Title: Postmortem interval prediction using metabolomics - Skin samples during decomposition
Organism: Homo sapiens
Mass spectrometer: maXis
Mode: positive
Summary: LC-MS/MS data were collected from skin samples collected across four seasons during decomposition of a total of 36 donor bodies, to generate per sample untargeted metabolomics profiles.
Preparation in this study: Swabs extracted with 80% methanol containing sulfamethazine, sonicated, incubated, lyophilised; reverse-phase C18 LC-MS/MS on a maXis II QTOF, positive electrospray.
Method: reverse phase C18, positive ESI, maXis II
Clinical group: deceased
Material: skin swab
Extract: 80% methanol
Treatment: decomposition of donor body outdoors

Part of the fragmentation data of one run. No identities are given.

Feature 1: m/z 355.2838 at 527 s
strong (>30%): 355.280
medium (5-30%): 97.105 129.090 278.221 337.234 353.280

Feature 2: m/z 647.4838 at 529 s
strong (>30%): 647.475
medium (5-30%): 107.087 109.103 135.114 165.114 179.127 184.140 217.184 259.127 267.180 273.190 313.270 322.201 322.290 323.262 323.312 331.161 335.212 337.102 339.286 342.306 363.278 365.258 366.209 377.262 393.249 403.388 519.383 627.459 629.458 629.489 630.446 631.481 644.495 645.484 645.556

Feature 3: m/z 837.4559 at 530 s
strong (>30%): 83.044 137.098 170.123 184.127 222.180 227.130 236.148 244.165 250.176 255.173 270.243 275.202 279.227 291.154 293.209 306.205 310.227 313.275 324.217 331.234 388.278 397.256 409.219 618.499 621.422 665.484 759.591 815.487 833.597 834.464 834.560 834.612 834.649 835.481 835.618 835.667

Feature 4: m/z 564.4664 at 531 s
strong (>30%): 210.145 284.212 308.218 561.413 564.463
medium (5-30%): 123.116 131.060 155.107 163.114 172.100 180.169 185.127 189.131 192.142 194.114 201.081 211.122 217.146 226.169 227.108 261.219 263.245 269.249 283.243 285.223 285.250 290.230 297.248 302.166 355.341 361.234 402.341 449.381 464.372 545.467 562.413

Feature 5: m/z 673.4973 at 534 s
strong (>30%): 673.500
medium (5-30%): 671.493
weak (<5%): 101.065 138.106 165.165 173.101 184.070 191.179 200.130 221.145 227.160 253.113 255.138 257.166 282.228 296.229 308.262 321.237 335.224 357.275 362.264 371.370 377.246 381.248 385.302 390.227 391.248 393.329 396.358 445.231 547.375 590.480 598.825 658.486 670.469 671.425

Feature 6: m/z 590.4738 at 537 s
strong (>30%): 211.132 590.471
medium (5-30%): 149.101 159.113 162.119 189.109 192.133 209.137 209.155 210.153 211.180 241.185 247.210 252.241 259.217 263.266 278.216 288.203 290.205 293.208 295.150 297.266 306.212 308.178 308.221 309.226 311.206 311.274 321.252 324.324 326.221 327.236 335.269 555.477 588.400 588.477

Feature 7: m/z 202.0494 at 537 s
strong (>30%): 202.047
medium (5-30%): 143.066

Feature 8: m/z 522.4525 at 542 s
strong (>30%): 109.105 199.168 242.210 277.214 350.346 522.449
medium (5-30%): 101.066 111.067 119.089 151.124 177.128 178.058 183.098 224.202 226.179 231.214 236.065 240.160 241.215 265.214 272.202 299.255 307.316 309.326 322.281 324.270 332.334 333.304 351.258 351.337 352.295 464.416 504.432 506.457 519.375 520.412

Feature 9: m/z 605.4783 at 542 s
strong (>30%): 95.087 109.104 275.157 275.203 277.221 293.219 349.226 365.119 587.481 602.470 602.523 603.406 603.452 603.494 603.534
medium (5-30%): 91.051 114.052 195.082 207.137 237.217 249.207 261.098 290.238 307.188 309.251 311.232 323.209 324.216 333.203 351.229 587.359 588.440 588.465 589.472 601.442 602.435

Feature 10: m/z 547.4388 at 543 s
strong (>30%): 547.433
medium (5-30%): 99.079 103.075 111.094 122.924 137.119 159.109 175.120 179.117 179.150 197.176 214.141 219.215 237.225 238.211 246.140 258.173 262.220 265.224 270.212 277.213 288.200 290.195 291.191 292.200 293.188 295.233 299.250 319.216 349.254 377.337 431.325 431.381 544.389 545.422 545.477

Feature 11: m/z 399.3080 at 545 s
strong (>30%): 399.304
medium (5-30%): 96.092 299.158 304.219 397.298
weak (<5%): 102.988

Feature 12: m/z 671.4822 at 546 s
strong (>30%): 95.068 105.071 109.080 117.093 152.108 163.082 178.128 188.132 211.166 228.102 229.127 298.212 307.195 318.114 333.175 333.211 335.229 336.252 339.293 358.251 367.213 376.280 385.233 389.219 389.300 420.287 429.386 498.310 502.460 535.419 623.434 667.523 668.454 668.551 669.450 669.488

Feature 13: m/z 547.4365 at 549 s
strong (>30%): 261.151 264.201 265.221 267.233 268.188 282.191 292.193 392.340 545.428
medium (5-30%): 152.111 177.140 212.091 219.151 219.181 223.126 223.205 235.207 249.223 250.189 251.206 265.177 267.201 268.144 271.207 277.183 290.216 291.175 299.203 336.239 337.117 337.273 435.318 502.398 543.765 544.902 545.347

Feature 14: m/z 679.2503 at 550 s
strong (>30%): 337.106 365.134 366.142
medium (5-30%): 98.063 179.140 199.136 213.119 223.161 227.138 295.164 298.289 338.106 362.323 363.187 365.096 375.318 393.261 421.261 612.444 659.532 660.476 676.522 677.446 677.526
weak (<5%): 184.056 211.111 294.209 295.222 301.189 309.299 399.353 476.321 495.274 521.399 565.392 658.497

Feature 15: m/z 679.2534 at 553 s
strong (>30%): 337.083 337.107 365.136 366.122 366.146
medium (5-30%): 87.040 167.068 181.137 206.118 246.137 249.200 251.243 255.163 279.225 280.212 293.197 294.216 296.187 310.319 337.020 338.114 359.242 364.310 371.259 391.260 397.230 402.112 405.234 505.425 663.403 675.532 676.452 676.522 676.609 677.488 677.535

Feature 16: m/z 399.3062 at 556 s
strong (>30%): 399.310
medium (5-30%): 347.215 384.167
weak (<5%): 145.060 335.001 339.796

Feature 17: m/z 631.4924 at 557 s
strong (>30%): 629.462 631.483
medium (5-30%): 126.137 135.117 211.161 245.228 263.205 277.213 289.053 312.234 313.261 323.288 349.234 350.269 377.266 378.257 390.239 448.388 463.379 553.398 586.469 612.223 615.475 627.631 629.367
weak (<5%): 203.167 204.189 229.141 273.192 279.209 291.158 292.205 319.202 343.196 345.213 349.272

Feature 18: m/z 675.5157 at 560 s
strong (>30%): 365.132 675.511
medium (5-30%): 163.112 209.852 280.223 289.176 308.260 311.198 321.248 335.150 337.099 365.078 366.234 379.306 391.253 393.231 393.262 394.271 408.343 416.282 418.388 468.406 484.381 491.233 520.443 535.358 545.388 561.397 573.399 587.437 615.429 631.445 672.387 672.543 673.457 673.504

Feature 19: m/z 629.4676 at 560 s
strong (>30%): 629.476
medium (5-30%): 95.076 129.071 187.149 207.123 208.146 226.090 229.154 233.158 247.193 276.260 279.246 282.242 293.215 299.248 317.213 321.242 323.285 324.304 333.161 337.290 339.299 351.159 351.271 352.234 364.216 373.235 375.203 474.431 488.398 595.492 613.460 615.441 615.494 627.528 627.654

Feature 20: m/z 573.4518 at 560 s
strong (>30%): 291.190 295.221 308.220 573.459
medium (5-30%): 95.095 121.083 154.123 170.107 175.139 179.136 207.172 228.226 245.218 246.200 262.125 273.147 275.197 277.185 277.216 288.203 290.223 292.219 293.210 301.219 317.206 318.220 337.100 365.113 383.339 411.357 412.339 412.371 415.309 429.333 473.371 571.430

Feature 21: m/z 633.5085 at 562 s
strong (>30%): 121.100 163.116 179.142 277.219 278.218 339.279 351.264 354.325 615.506 616.500 630.469 631.476 633.518
medium (5-30%): 107.084 163.086 180.117 206.132 223.203 231.212 249.149 275.201 301.061 318.202 333.221 337.074 337.279 339.204 341.289 352.261 353.268 367.273 530.956 614.485 616.436 617.514 630.399

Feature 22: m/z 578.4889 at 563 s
strong (>30%): 189.115 277.217 295.229 296.257 575.470 576.469
medium (5-30%): 97.102 99.080 123.112 125.096 135.115 141.113 154.135 161.101 171.102 173.125 177.126 179.146 181.125 190.128 231.186 251.199 261.226 265.252 279.199 279.234 281.262 291.199 297.253 298.224 318.204 319.200 406.363 575.381 576.404 576.526

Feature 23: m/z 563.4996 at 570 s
strong (>30%): 95.082 99.050 100.090 107.086 111.116 121.101 137.099 163.155 167.133 169.102 175.146 179.108 179.140 181.147 181.166 189.142 198.185 199.155 239.197 245.226 263.208 264.236 265.238 281.208 282.163 283.250 295.264 297.258 310.299 311.311 363.368 392.296 394.146 491.352 561.404 561.483

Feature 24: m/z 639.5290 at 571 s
strong (>30%): 183.137 279.233 297.244
medium (5-30%): 109.102 140.115 151.100 153.128 169.160 184.146 189.115 233.226 251.205 251.234 261.214 279.167 280.240 297.181 298.225 637.329
weak (<5%): 98.104 125.097 167.103 209.167 244.212 298.255 301.174 325.201 325.329 326.258

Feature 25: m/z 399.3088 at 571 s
strong (>30%): 183.025 300.155 301.273 397.152
medium (5-30%): 237.909

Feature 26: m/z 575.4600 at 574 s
strong (>30%): 575.458
medium (5-30%): 183.141 189.123 195.154 277.225 278.209 297.236 308.213 309.187 313.176 319.217 338.118
weak (<5%): 195.100 225.162 239.213 263.192 278.035 279.227 280.242 291.182 292.233 294.209 298.238 303.266 337.070 337.089 339.286 364.996 365.115 385.309 416.343 447.385 573.312 573.363 573.436 573.481

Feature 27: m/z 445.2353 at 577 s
strong (>30%): 179.066 443.326 445.230
medium (5-30%): 232.854 259.038 333.107 389.161 389.192 427.349 427.373 434.802 443.270
weak (<5%): 344.103 443.182

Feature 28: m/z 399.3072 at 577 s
strong (>30%): 213.162 221.168 290.054 303.265 397.231
medium (5-30%): 119.922 272.734 275.919 289.279

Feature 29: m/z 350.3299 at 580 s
strong (>30%): 137.136 183.194 311.269
medium (5-30%): 239.098

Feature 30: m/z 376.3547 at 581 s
strong (>30%): 376.356
weak (<5%): 107.060 162.130 166.114 194.158 217.143 237.182 251.179 306.275 337.862 338.277 355.229 374.291

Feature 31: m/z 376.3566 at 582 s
strong (>30%): 376.353
medium (5-30%): 180.122 197.181 250.192
weak (<5%): 150.067 166.106 166.128 186.189 236.197 277.277

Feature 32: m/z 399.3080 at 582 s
strong (>30%): 399.307
medium (5-30%): 175.970 182.146 337.161
weak (<5%): 327.799

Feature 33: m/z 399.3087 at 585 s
strong (>30%): 399.306
medium (5-30%): 90.860 124.898 182.892 337.118 374.208 376.208 394.711

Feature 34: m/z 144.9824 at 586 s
strong (>30%): 121.967 144.980
medium (5-30%): 101.066 103.942 135.984

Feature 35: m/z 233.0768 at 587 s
strong (>30%): 233.076
medium (5-30%): 126.170

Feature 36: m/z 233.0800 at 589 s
strong (>30%): 130.924 131.999

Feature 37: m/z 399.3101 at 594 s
strong (>30%): 399.311
medium (5-30%): 130.094 163.036 184.861 337.114 356.082 379.319

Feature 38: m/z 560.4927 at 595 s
strong (>30%): 560.492
medium (5-30%): 111.032 216.084 216.899 233.071 261.238 275.156 276.193 279.243 280.247 283.026 288.875 302.206 303.217 304.217 307.278 330.218 365.129 376.302 473.370 501.227 543.771 557.464
weak (<5%): 158.947 294.231 360.304 368.090 542.477 543.485 545.310 557.431 558.341 558.382

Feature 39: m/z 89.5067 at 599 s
strong (>30%): 87.004
medium (5-30%): 77.995 81.938 88.005

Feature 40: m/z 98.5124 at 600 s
strong (>30%): 97.005 98.514
medium (5-30%): 89.506 92.951 96.013

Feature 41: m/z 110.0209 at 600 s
strong (>30%): 87.005 90.945 98.011 99.013
medium (5-30%): 82.015 86.986 88.005 90.007 96.008 97.010 98.083 99.950 100.024 108.024 110.021
